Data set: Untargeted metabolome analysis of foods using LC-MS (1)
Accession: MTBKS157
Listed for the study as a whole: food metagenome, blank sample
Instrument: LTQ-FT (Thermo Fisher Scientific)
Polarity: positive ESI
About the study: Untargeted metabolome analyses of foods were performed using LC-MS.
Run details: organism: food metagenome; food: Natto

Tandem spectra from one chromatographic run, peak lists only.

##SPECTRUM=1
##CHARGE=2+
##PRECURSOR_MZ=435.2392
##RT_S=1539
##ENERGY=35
#	MZ	Abund
1	399.9513	1000
2	588.3950	617
3	701.4601	513
4	426.2219	299
5	589.3542	219
6	351.4862	216
7	473.3584	204
8	702.3831	184
9	427.0328	149
10	397.2548	126
11	282.0649	79
12	417.2948	76
13	418.1899	67
14	342.1456	64
15	474.5038	61
16	168.9914	58
17	400.9467	54
18	372.2627	52
19	498.2410	40
20	703.4313	39
21	141.0226	38
22	229.0883	34
//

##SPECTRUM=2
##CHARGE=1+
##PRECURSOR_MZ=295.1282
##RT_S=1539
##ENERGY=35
#	MZ	Abund
1	147.9413	1000
2	277.1087	881
3	119.9776	854
4	249.1904	238
5	260.1635	136
6	130.0061	108
7	218.9996	54
8	272.1828	43
9	286.1336	35
10	220.1352	29
//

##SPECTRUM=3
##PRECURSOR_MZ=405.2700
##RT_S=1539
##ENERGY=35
#	MZ	Abund
1	387.2037	1000
2	333.8966	492
3	369.2049	278
4	274.1438	201
5	395.9702	155
6	341.2771	154
7	282.1719	135
8	300.0051	106
9	219.0424	57
10	213.0026	51
11	214.1639	45
12	242.9720	42
13	379.7207	41
14	256.2220	33
15	359.1689	30
16	243.7868	29
17	247.1383	27
18	215.0456	22
19	185.9677	22
20	259.2697	20
21	286.0126	20
//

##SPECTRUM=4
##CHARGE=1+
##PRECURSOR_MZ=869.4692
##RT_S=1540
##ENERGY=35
#	MZ	Abund
1	626.4077	1000
2	627.4852	329
3	498.3100	276
4	851.4937	208
5	852.4985	200
6	608.3859	179
7	473.3975	124
8	397.2109	109
9	480.2680	84
10	609.4282	79
11	499.3726	73
12	588.3765	55
13	326.2802	51
14	589.4578	35
15	853.5764	33
16	474.3457	31
17	327.3100	28
18	372.2934	27
19	481.2793	26
20	723.4549	26
21	398.3936	23
22	555.3114	21
//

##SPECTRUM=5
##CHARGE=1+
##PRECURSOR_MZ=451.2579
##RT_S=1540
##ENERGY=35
#	MZ	Abund
1	434.3816	1000
2	433.3615	630
3	286.1787	361
4	415.2841	250
5	287.1930	242
6	432.3922	214
7	413.9073	189
8	421.0685	162
9	427.7981	142
10	304.3552	137
11	443.0753	121
12	259.2133	108
13	393.0562	105
14	417.1671	92
15	343.3984	89
16	406.2537	89
17	227.2625	84
18	376.8888	83
19	314.8098	77
20	323.6623	76
21	305.2438	75
22	374.7649	71
//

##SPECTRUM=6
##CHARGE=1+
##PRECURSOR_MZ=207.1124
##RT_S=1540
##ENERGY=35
#	MZ	Abund
1	189.1716	1000
2	136.0826	795
3	144.1897	382
4	165.1148	350
5	120.0523	311
6	191.9050	226
7	151.2001	189
8	179.1892	147
9	172.0026	108
10	107.9406	62
11	178.0469	50
//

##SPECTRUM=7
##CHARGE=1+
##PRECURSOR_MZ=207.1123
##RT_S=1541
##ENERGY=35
#	MZ	Abund
1	189.0512	1000
2	190.0724	562
3	160.8489	319
4	174.7953	253
5	137.0108	210
6	151.1633	167
7	165.8776	141
8	133.9132	137
9	135.9695	115
10	163.0782	94
11	135.0424	91
12	111.9598	91
13	139.9495	85
14	179.1046	79
//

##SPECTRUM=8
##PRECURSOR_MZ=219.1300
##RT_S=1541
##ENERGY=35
#	MZ	Abund
1	201.0162	1000
2	173.0360	803
3	132.0738	403
//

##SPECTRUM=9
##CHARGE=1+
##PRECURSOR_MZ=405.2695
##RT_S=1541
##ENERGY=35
#	MZ	Abund
1	387.2011	1000
2	333.7855	356
3	369.1906	309
4	274.1339	229
5	341.1826	181
6	282.2020	159
7	300.0855	122
8	334.4161	87
9	205.1390	68
10	395.9548	67
11	256.0353	66
12	215.0885	50
13	242.9087	47
14	375.3253	36
15	219.0405	28
16	316.2511	26
17	292.1758	26
18	299.1340	24
19	398.8247	24
20	185.0637	23
//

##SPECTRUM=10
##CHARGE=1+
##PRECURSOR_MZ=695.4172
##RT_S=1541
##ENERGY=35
#	MZ	Abund
1	480.3808	1000
2	437.3044	970
3	497.3884	923
4	463.3380	459
5	677.3924	395
6	678.4432	221
7	340.2741	208
8	479.5382	202
9	341.3411	141
10	323.2551	109
11	366.2054	92
12	676.3647	88
13	462.5266	77
14	295.2430	60
15	521.3541	56
16	579.4685	54
17	435.2913	52
18	383.2452	45
19	659.4692	44
20	686.0546	41
21	660.6542	39
22	322.1287	35
//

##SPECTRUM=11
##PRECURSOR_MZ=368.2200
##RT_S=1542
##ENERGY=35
#	MZ	Abund
1	350.0727	1000
2	359.1372	562
3	253.1540	534
4	250.9443	410
5	203.0502	386
6	332.3179	365
7	251.9873	336
8	187.1615	326
9	243.1186	306
10	360.1151	300
11	209.1490	295
12	237.1654	284
13	347.0520	277
14	353.6769	258
15	341.4004	250
16	182.1611	249
17	311.2474	239
18	357.2021	224
19	354.8694	198
20	249.0594	171
21	351.3802	164
22	255.2265	145
//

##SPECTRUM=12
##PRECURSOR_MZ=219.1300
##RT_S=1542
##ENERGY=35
#	MZ	Abund
1	201.0033	1000
2	173.0513	767
3	131.9954	418
//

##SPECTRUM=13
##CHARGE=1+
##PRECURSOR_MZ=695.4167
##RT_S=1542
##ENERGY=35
#	MZ	Abund
1	480.3347	1000
2	497.4558	923
3	437.3880	768
4	463.1804	485
5	677.4993	315
6	678.5026	229
7	479.3562	186
8	340.1436	173
9	323.2655	117
10	341.2417	102
11	498.4373	79
12	481.3911	64
13	383.3403	62
14	366.3187	57
15	676.7289	51
16	226.1792	46
17	521.1176	42
18	252.2393	41
19	438.3533	40
20	661.4676	36
21	400.3331	35
22	493.4540	33
//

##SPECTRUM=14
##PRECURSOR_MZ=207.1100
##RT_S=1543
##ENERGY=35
#	MZ	Abund
1	178.9974	1000
2	161.1236	684
3	189.1504	607
4	190.0307	272
5	133.1619	217
6	137.9903	206
7	122.0880	202
8	196.2404	191
9	139.0379	186
10	119.9291	178
11	136.0923	158
12	190.9781	128
13	181.2223	118
14	162.1909	117
15	137.1636	107
16	132.1348	99
17	165.0098	90
//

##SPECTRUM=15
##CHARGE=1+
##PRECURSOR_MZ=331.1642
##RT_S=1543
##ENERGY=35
#	MZ	Abund
1	156.0422	1000
2	199.1267	677
3	313.2266	532
4	312.2071	234
5	200.1685	204
6	314.1978	145
7	217.1394	142
8	242.1202	114
9	255.1550	107
10	243.1701	95
11	210.9619	69
12	256.1931	47
13	294.1904	47
14	295.2644	46
15	285.1526	42
16	237.0912	40
17	213.9527	34
18	212.0894	34
19	183.0088	34
20	166.1405	31
21	218.0839	30
22	181.1514	27
//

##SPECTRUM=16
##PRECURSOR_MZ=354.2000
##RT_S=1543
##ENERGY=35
#	MZ	Abund
1	336.1022	1000
2	337.0923	450
3	305.1557	264
4	343.2835	212
5	235.2356	209
6	264.3128	197
7	289.3545	153
8	347.7061	151
9	326.3340	145
10	308.2479	143
11	249.0045	128
12	331.2738	121
13	344.7458	117
14	294.1161	114
15	255.1991	113
16	292.1147	101
17	221.2151	95
18	306.2743	91
19	243.2704	87
20	296.0787	83
21	189.1150	70
22	285.1224	70
//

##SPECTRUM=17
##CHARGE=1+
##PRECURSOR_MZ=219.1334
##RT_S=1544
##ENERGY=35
#	MZ	Abund
1	201.0132	1000
2	173.0430	741
3	131.9826	378
//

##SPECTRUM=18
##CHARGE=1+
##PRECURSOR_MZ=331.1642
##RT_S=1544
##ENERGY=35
#	MZ	Abund
1	156.0584	1000
2	199.0797	848
3	313.2120	481
4	312.1779	243
5	199.9835	222
6	217.1517	215
7	314.2394	129
8	243.1550	127
9	211.0226	86
10	242.2041	84
11	255.1396	73
12	285.0505	56
13	214.0367	55
14	154.0389	54
15	218.1919	41
16	295.3053	30
17	323.1978	27
18	212.0946	25
19	138.0079	22
20	237.1364	22
21	171.1701	22
22	294.3416	21
//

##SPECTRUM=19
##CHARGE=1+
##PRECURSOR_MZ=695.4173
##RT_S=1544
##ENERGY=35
#	MZ	Abund
1	480.3888	1000
2	497.4016	832
3	437.3752	793
4	463.3344	456
5	677.4628	354
6	340.3086	221
7	678.5843	186
8	323.2759	89
9	341.2709	64
10	366.3981	60
11	383.3668	56
12	419.3453	56
13	322.3353	52
14	295.2625	51
15	435.3553	49
16	438.4962	49
17	596.5629	46
18	661.5394	44
19	686.3172	44
20	400.4309	41
21	492.4460	38
22	676.4618	37
//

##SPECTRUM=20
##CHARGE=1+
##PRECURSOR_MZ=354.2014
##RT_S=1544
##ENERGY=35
#	MZ	Abund
1	189.0985	1000
2	336.1976	237
3	166.0416	207
4	311.6847	91
5	334.3104	89
6	234.9413	65
7	143.0147	62
8	191.1789	59
9	223.0745	57
10	344.7033	57
11	281.7998	42
12	337.1363	38
13	167.1444	36
14	115.0480	34
15	222.0339	31
16	326.3167	31
17	170.8322	31
18	307.9048	29
19	255.1124	25
20	251.2568	24
21	273.2394	22
//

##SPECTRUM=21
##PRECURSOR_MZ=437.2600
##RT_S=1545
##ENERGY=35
#	MZ	Abund
1	203.0190	1000
2	219.2119	381
3	419.1312	297
4	427.7991	161
5	428.4030	109
6	261.1912	85
7	400.6895	78
8	227.0733	58
9	429.2843	51
10	322.3182	48
11	314.3221	47
12	393.4811	47
13	416.9903	47
14	251.1871	46
15	225.2779	41
16	209.0789	37
17	356.9078	36
18	290.2285	33
19	388.1937	26
20	420.1341	24
21	129.0764	24
22	236.0515	23
//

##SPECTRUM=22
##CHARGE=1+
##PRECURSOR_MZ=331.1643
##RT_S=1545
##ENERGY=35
#	MZ	Abund
1	156.1142	1000
2	199.1277	612
3	313.2747	466
4	200.0953	285
5	312.2530	227
6	217.1089	141
7	314.2842	140
8	242.0811	120
9	211.1371	83
10	243.1921	77
11	255.0506	58
12	214.0211	47
13	154.0249	37
14	182.9718	37
15	166.1096	35
16	285.2542	35
17	218.2042	35
18	294.3105	27
19	154.9872	26
//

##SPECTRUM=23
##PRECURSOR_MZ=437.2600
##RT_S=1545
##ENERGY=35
#	MZ	Abund
1	419.2556	1000
2	203.1216	625
3	427.7085	424
4	235.1862	260
5	420.2851	250
6	244.7491	218
7	290.2010	191
8	243.2739	161
9	400.8077	156
10	352.2924	139
11	294.3293	124
12	402.0062	116
13	219.0971	114
14	252.9983	113
15	384.3358	102
16	428.4594	96
17	362.4429	94
18	382.0721	82
19	290.9954	80
20	209.0247	78
21	377.7735	76
22	276.2981	74
//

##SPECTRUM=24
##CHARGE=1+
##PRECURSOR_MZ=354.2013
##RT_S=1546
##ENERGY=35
#	MZ	Abund
1	344.7538	1000
2	337.1160	716
3	189.0535	654
4	336.2495	460
5	342.7275	253
6	301.9580	243
7	308.3226	203
8	262.7537	201
9	297.3551	181
10	249.0230	161
11	212.1993	159
12	265.1458	140
13	229.1985	115
14	255.2243	100
15	186.0379	98
16	239.1488	81
17	166.0908	77
18	143.0724	75
19	278.1610	69
20	238.2439	63
21	208.9663	62
22	126.0239	59
//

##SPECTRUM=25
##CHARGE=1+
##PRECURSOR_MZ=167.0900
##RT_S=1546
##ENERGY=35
#	MZ	Abund
1	120.9634	1000
2	120.0736	146
3	150.0049	112
4	148.7505	37
//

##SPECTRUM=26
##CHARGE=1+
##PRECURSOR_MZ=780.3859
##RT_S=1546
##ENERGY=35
#	MZ	Abund
1	437.2856	1000
2	762.4056	410
3	554.3814	237
4	675.3922	77
5	744.3926	77
6	419.2095	75
7	536.3345	55
8	243.0114	45
9	332.3288	28
10	761.3234	23
11	637.2581	20
//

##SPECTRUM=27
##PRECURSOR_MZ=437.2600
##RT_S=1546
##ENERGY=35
#	MZ	Abund
1	203.0771	1000
2	427.9116	622
3	418.7847	275
4	227.1180	246
5	400.9119	186
6	253.0892	132
7	209.1130	106
8	185.1576	102
9	235.0933	92
10	372.8303	86
11	404.8588	81
12	308.2482	80
13	290.1116	70
14	329.8926	68
15	350.0040	63
16	363.9552	55
17	251.2375	53
18	239.2171	52
19	384.2768	52
20	379.3693	46
21	305.6885	45
22	318.1284	42
//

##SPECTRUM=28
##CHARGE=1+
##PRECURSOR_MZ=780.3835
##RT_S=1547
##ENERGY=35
#	MZ	Abund
1	437.2780	1000
2	762.4315	470
3	554.3228	217
4	744.4120	103
5	675.3914	88
6	536.4020	68
7	419.3715	61
8	332.3279	42
9	243.1880	35
10	637.5170	31
11	340.2898	26
12	224.9666	21
//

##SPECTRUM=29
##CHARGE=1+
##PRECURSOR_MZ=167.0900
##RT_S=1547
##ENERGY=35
#	MZ	Abund
1	120.9639	1000
2	120.0167	134
3	150.0361	110
4	148.8816	26
//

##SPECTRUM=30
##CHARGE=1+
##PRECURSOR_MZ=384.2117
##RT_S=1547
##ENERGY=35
#	MZ	Abund
1	252.0987	1000
2	366.1497	653
3	367.2266	289
4	219.1099	249
5	375.0385	196
6	197.1365	159
7	284.1971	152
8	339.0880	132
9	285.3004	100
10	234.9876	89
11	348.0299	89
12	371.9259	84
13	320.3850	78
14	201.1607	74
15	373.2987	71
16	173.0572	71
17	198.1404	65
18	376.3973	64
19	310.7306	55
20	333.9929	53
21	356.1601	49
22	255.2224	47
//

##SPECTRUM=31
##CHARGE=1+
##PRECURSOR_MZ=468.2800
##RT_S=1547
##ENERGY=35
#	MZ	Abund
1	270.1340	1000
2	450.3809	33
3	173.0524	23
4	287.0612	21
//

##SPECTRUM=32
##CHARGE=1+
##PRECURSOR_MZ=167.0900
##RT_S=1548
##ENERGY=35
#	MZ	Abund
1	120.9464	1000
2	119.9533	130
3	149.9654	84
//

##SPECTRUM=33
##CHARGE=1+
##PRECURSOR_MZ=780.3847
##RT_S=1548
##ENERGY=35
#	MZ	Abund
1	437.2653	1000
2	762.3592	472
3	554.2706	174
4	744.4002	105
5	675.4539	91
6	419.3290	63
7	536.3864	51
8	332.3182	38
9	647.4412	35
10	243.1905	35
11	225.1454	23
//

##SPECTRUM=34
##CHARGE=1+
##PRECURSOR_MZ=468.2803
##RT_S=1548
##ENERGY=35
#	MZ	Abund
1	270.1222	1000
2	450.2238	39
//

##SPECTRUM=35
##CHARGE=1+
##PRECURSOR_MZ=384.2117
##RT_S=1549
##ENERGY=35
#	MZ	Abund
1	252.0989	1000
2	366.1825	375
3	375.0663	274
4	348.2639	125
5	375.8725	104
6	349.0505	67
7	367.2106	62
8	320.8501	62
9	377.9802	61
10	237.2016	59
11	360.6679	55
12	272.2670	53
13	330.0606	48
14	306.3063	47
15	197.0259	45
16	210.1524	40
17	254.8618	36
18	253.2315	33
19	202.9253	31
20	277.0812	28
21	325.1821	28
22	198.8623	26
//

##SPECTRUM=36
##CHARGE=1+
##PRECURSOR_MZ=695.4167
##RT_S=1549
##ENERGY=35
#	MZ	Abund
1	480.3896	1000
2	497.3776	857
3	437.3369	825
4	463.3315	428
5	678.4535	393
6	677.5866	304
7	481.3441	242
8	340.2162	239
9	479.5110	198
10	498.4777	193
11	438.4225	181
12	341.2608	154
13	464.3469	121
14	323.2066	104
15	642.3975	100
16	462.6620	91
17	366.3832	64
18	679.4501	57
19	383.3229	57
20	435.3062	49
21	295.2325	41
22	660.3643	38
//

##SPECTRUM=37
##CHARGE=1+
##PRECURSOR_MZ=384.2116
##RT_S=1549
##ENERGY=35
#	MZ	Abund
1	252.0913	1000
2	366.0878	491
3	375.2830	254
4	348.1083	133
5	341.8613	120
6	340.2501	113
7	298.2061	108
8	338.1959	106
9	283.9922	92
10	219.1976	91
11	202.9048	74
12	375.9871	71
13	325.2604	71
14	237.0685	69
15	285.1904	67
16	321.3657	60
17	367.1481	59
18	200.9597	58
19	291.9013	54
20	319.8790	49
21	269.2764	49
22	271.2966	48
//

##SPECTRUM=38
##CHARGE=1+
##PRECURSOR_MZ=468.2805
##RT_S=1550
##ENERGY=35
#	MZ	Abund
1	270.1524	1000
2	450.3397	48
3	459.4929	24
//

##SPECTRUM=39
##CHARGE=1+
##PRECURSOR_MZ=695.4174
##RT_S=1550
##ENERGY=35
#	MZ	Abund
1	480.2339	1000
2	497.3694	747
3	437.3006	643
4	463.2491	448
5	677.6473	304
6	678.4681	268
7	481.3387	225
8	498.4667	161
9	438.4020	151
10	340.2569	147
11	341.3233	127
12	464.3882	92
13	323.2897	72
14	679.4221	63
15	642.3262	62
16	383.2180	54
17	660.3813	40
18	322.2635	37
19	419.3870	36
20	366.2658	34
21	400.4178	33
22	659.4584	29
//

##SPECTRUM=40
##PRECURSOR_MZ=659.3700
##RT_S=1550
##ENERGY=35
#	MZ	Abund
1	642.4267	1000
2	527.4431	423
3	432.2005	397
4	641.4005	307
5	456.3382	165
6	545.4569	128
7	341.2824	123
8	624.4529	115
9	438.2254	82
10	300.1669	80
11	415.2596	63
12	418.2941	63
13	414.3187	63
14	428.4104	55
15	571.4022	54
16	244.0577	52
17	510.2992	52
18	509.4258	48
19	560.4778	45
20	420.4594	45
21	398.4260	36
22	492.2661	32
//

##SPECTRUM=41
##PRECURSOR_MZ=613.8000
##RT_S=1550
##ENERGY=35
#	MZ	Abund
1	595.3471	1000
2	596.4379	658
3	401.3008	375
4	314.2407	244
5	597.4197	212
6	604.2129	141
7	501.3978	124
8	448.1846	118
9	579.3716	118
10	522.4131	117
11	577.3045	113
12	402.3671	112
13	578.4348	112
14	235.1328	103
15	605.2288	100
16	551.4373	92
17	383.3947	89
18	494.3395	84
19	493.3217	79
20	367.2802	78
21	552.3751	74
22	525.5112	72
//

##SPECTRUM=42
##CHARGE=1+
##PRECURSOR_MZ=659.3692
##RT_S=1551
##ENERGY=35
#	MZ	Abund
1	642.4591	1000
2	527.4187	521
3	432.3589	380
4	641.6203	334
5	456.2811	156
6	624.4432	128
7	545.3529	109
8	341.3556	107
9	509.4849	86
10	640.5920	78
11	428.2475	78
12	438.3571	74
13	543.4241	68
14	300.1880	65
15	415.3352	62
16	553.3293	58
17	571.4129	56
18	327.2809	52
19	323.2407	51
20	596.5710	49
21	414.2366	48
22	418.2029	48
//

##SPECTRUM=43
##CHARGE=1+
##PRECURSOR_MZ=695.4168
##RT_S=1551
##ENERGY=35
#	MZ	Abund
1	480.3756	1000
2	497.4299	880
3	437.3174	646
4	463.2593	461
5	678.4090	291
6	677.5145	261
7	481.3621	207
8	498.3919	187
9	341.3250	166
10	438.4041	156
11	340.2869	154
12	464.2721	135
13	479.3347	118
14	642.4090	92
15	679.3737	83
16	323.2413	78
17	383.3423	74
18	400.3870	59
19	366.0934	56
20	660.3947	46
21	661.5566	42
22	521.3922	40
//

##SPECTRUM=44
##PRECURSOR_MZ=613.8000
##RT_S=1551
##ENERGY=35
#	MZ	Abund
1	595.2913	1000
2	596.4517	478
3	401.3245	381
4	314.2511	293
5	597.4593	184
6	448.2169	157
7	383.2499	138
8	501.4117	138
9	494.3146	106
10	604.5048	94
11	402.3953	82
12	551.4798	78
13	569.4996	75
14	483.3793	72
15	578.4493	68
16	467.1650	67
17	577.3885	67
18	478.2945	66
19	528.2055	62
20	466.4083	60
21	367.1780	59
22	570.4414	58
//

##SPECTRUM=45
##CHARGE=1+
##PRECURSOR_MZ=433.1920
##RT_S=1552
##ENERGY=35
#	MZ	Abund
1	415.2513	1000
2	397.0612	663
3	369.0674	540
4	414.4665	441
5	327.2474	289
6	302.1396	272
7	284.0123	217
8	247.1478	188
9	387.1691	94
10	251.1266	84
11	313.2419	83
12	423.6876	73
13	213.9259	69
14	229.0881	57
15	319.2919	41
16	301.2739	40
17	286.1558	33
18	320.1469	32
19	219.1739	32
20	201.2312	30
21	266.9990	29
22	328.3258	24
//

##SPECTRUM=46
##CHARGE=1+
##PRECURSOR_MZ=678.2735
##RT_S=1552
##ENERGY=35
#	MZ	Abund
1	432.2096	1000
2	660.3469	456
3	414.1902	243
4	247.0953	179
5	415.2809	167
6	659.4436	104
7	435.2090	89
8	661.2641	82
9	529.2736	52
10	642.3992	50
11	397.1616	43
12	563.2548	39
13	331.1610	32
14	436.3253	31
15	348.2516	31
16	217.1146	30
17	445.2639	28
18	634.3880	28
19	460.0795	26
20	511.3179	23
21	643.2672	23
22	668.8370	22
//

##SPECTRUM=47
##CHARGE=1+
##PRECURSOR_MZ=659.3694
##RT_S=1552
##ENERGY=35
#	MZ	Abund
1	642.4814	1000
2	527.3868	511
3	432.2424	404
4	641.4122	238
5	624.4245	127
6	456.3875	122
7	341.3962	109
8	438.3597	96
9	545.5082	81
10	428.4358	78
11	509.3268	76
12	415.3151	76
13	571.4392	70
14	414.2072	70
15	418.2712	58
16	300.1014	57
17	543.2235	45
18	244.2281	40
19	510.4365	36
20	625.3508	34
21	398.3416	33
22	528.3873	33
//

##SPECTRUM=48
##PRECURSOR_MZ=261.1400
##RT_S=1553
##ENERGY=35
#	MZ	Abund
1	243.0574	1000
//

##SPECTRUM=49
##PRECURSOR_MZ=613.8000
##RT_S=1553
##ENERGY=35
#	MZ	Abund
1	595.4252	1000
2	596.4946	416
3	314.2729	348
4	401.3547	274
5	597.5275	134
6	402.3006	109
7	383.2606	107
8	577.3439	96
9	604.5546	96
10	494.3705	94
11	522.4293	86
12	448.2310	66
13	578.5214	65
14	296.2503	62
15	384.2287	59
16	253.1733	58
17	481.3430	56
18	367.4119	54
19	217.2409	53
20	501.4735	51
21	437.0949	51
22	570.5816	51
//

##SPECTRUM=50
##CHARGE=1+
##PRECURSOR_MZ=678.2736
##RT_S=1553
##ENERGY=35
#	MZ	Abund
1	432.1917	1000
2	660.3667	493
3	414.3141	283
4	435.2635	170
5	247.1771	158
6	659.5526	136
7	415.3018	122
8	397.2617	48
9	348.2140	42
10	643.4026	41
11	642.4049	39
12	331.2488	37
13	661.3672	36
14	463.0305	33
15	436.3790	32
16	217.0913	32
17	634.4069	29
18	529.3555	24
19	563.4250	24
20	459.0046	22
21	492.3553	22
22	313.1495	22
//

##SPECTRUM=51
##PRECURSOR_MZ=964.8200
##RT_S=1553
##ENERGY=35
#	MZ	Abund
1	946.6038	1000
2	947.5446	650
3	928.4336	230
4	948.4891	167
5	797.2460	136
6	849.1031	124
7	615.6791	114
8	520.3120	110
9	910.4230	108
10	711.4137	103
11	761.6656	101
12	815.3586	98
13	613.1320	94
14	744.5382	94
15	445.4587	89
16	780.3747	88
17	923.1739	87
18	836.6448	86
19	460.4953	84
20	672.3200	83
21	573.4646	83
22	542.2870	82
//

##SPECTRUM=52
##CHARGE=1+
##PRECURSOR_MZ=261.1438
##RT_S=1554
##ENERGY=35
#	MZ	Abund
1	243.0674	1000
//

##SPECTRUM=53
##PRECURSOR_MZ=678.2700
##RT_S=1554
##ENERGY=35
#	MZ	Abund
1	432.1651	1000
2	660.3637	377
3	414.1741	194
4	415.2764	163
5	247.0984	146
6	659.5649	143
7	435.2926	111
8	642.4118	51
9	661.2323	46
10	397.2911	43
11	331.1639	35
12	563.0714	32
13	348.1852	31
14	217.0874	30
15	634.4474	28
16	529.3085	26
17	463.1616	24
//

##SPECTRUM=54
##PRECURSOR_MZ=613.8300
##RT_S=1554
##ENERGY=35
#	MZ	Abund
1	595.3880	1000
2	314.3644	452
3	596.4411	437
4	401.2983	419
5	597.4291	149
6	402.3728	110
7	501.3354	109
8	578.3924	100
9	383.2059	98
10	577.4037	71
11	499.4396	68
12	296.1759	65
13	583.0582	64
14	437.0036	63
15	365.2579	63
16	466.3003	61
17	467.4534	53
18	217.2130	53
19	522.4614	51
20	569.4717	49
21	495.6783	49
22	315.3324	49
//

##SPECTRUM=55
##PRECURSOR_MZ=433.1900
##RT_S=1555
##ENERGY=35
#	MZ	Abund
1	415.2660	1000
2	414.2116	611
3	397.2211	460
4	369.0608	431
5	327.1613	279
6	284.1521	235
7	302.1814	202
8	247.1360	113
9	313.2305	111
10	251.0219	102
11	319.1624	80
12	219.0597	59
13	423.4874	58
14	342.8989	49
15	320.1825	46
16	387.1617	42
17	286.1230	39
18	214.0724	37
19	374.9883	35
20	301.1114	34
21	201.2339	31
22	379.0959	30
//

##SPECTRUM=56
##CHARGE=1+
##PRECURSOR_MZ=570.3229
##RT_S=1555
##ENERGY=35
#	MZ	Abund
1	358.2001	1000
2	359.3048	197
3	226.0320	53
4	553.3792	28
5	341.1959	21
//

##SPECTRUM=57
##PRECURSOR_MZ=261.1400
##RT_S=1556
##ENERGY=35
#	MZ	Abund
1	243.0628	1000
//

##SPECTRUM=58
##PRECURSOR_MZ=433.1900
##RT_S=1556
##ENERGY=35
#	MZ	Abund
1	415.2126	1000
2	397.0938	527
3	327.1464	373
4	369.0888	354
5	414.4007	345
6	302.1392	196
7	247.2542	186
8	284.1653	140
9	313.0571	101
10	251.1749	94
11	319.2393	65
12	396.4859	60
13	343.2238	53
14	286.1572	52
15	387.1207	49
16	301.1924	43
17	214.0300	38
18	219.2101	34
19	228.0647	33
20	204.1322	33
21	300.2508	29
22	266.9910	29
//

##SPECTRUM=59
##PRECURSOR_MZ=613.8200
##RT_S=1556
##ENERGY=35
#	MZ	Abund
1	595.3940	1000
2	596.4376	483
3	314.2915	468
4	401.3632	449
5	383.3475	136
6	402.3752	128
7	597.4450	99
8	315.2833	75
9	578.4949	75
10	448.3142	73
11	296.2286	65
12	217.1890	64
13	494.3551	57
14	569.5249	52
15	604.1439	49
16	577.2803	47
17	513.4430	46
18	528.7134	46
19	253.2730	45
20	552.4886	45
21	365.2342	43
22	514.4550	42
//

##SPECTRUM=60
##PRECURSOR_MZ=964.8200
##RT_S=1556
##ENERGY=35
#	MZ	Abund
1	946.5551	1000
2	910.4730	851
3	952.8877	765
4	815.3179	691
5	947.7170	535
6	797.2795	476
7	785.9099	423
8	878.7133	403
9	814.2269	395
10	816.3405	375
11	705.3428	347
12	652.0970	332
13	346.4209	310
14	575.4199	306
15	485.8951	293
16	580.4399	293
17	670.6979	285
18	560.4492	283
19	674.9089	270
20	928.7823	253
21	880.3112	247
22	633.5405	243
//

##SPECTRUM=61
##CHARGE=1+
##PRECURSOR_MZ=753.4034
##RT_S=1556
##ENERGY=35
#	MZ	Abund
1	478.2888	1000
2	625.4478	803
3	616.4269	689
4	253.0898	307
5	501.3217	267
6	735.4002	255
7	736.4346	229
8	466.3853	210
9	484.3254	206
10	235.1624	130
11	537.4485	85
12	456.4070	83
13	598.5299	70
14	373.2712	59
15	439.4402	55
16	341.3083	52
17	460.4751	45
18	483.5260	43
19	488.4952	41
20	607.4710	40
21	443.0822	34
22	467.3043	33
//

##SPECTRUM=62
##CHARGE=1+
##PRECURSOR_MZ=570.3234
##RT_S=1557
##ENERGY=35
#	MZ	Abund
1	358.1751	1000
2	226.0621	51
3	341.1642	30
4	552.3284	22
//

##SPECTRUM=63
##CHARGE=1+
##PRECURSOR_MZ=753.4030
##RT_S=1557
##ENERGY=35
#	MZ	Abund
1	478.2860	1000
2	616.4561	933
3	625.3251	741
4	735.3901	471
5	466.4307	318
6	253.1233	279
7	501.3132	272
8	736.4789	255
9	235.2031	190
10	484.4147	112
11	381.4076	96
12	537.5192	80
13	598.3540	75
14	488.5945	71
15	721.2274	60
16	467.3196	57
17	640.4921	55
18	487.7495	52
19	695.5328	51
20	460.4187	50
21	341.1721	50
22	443.3484	48
//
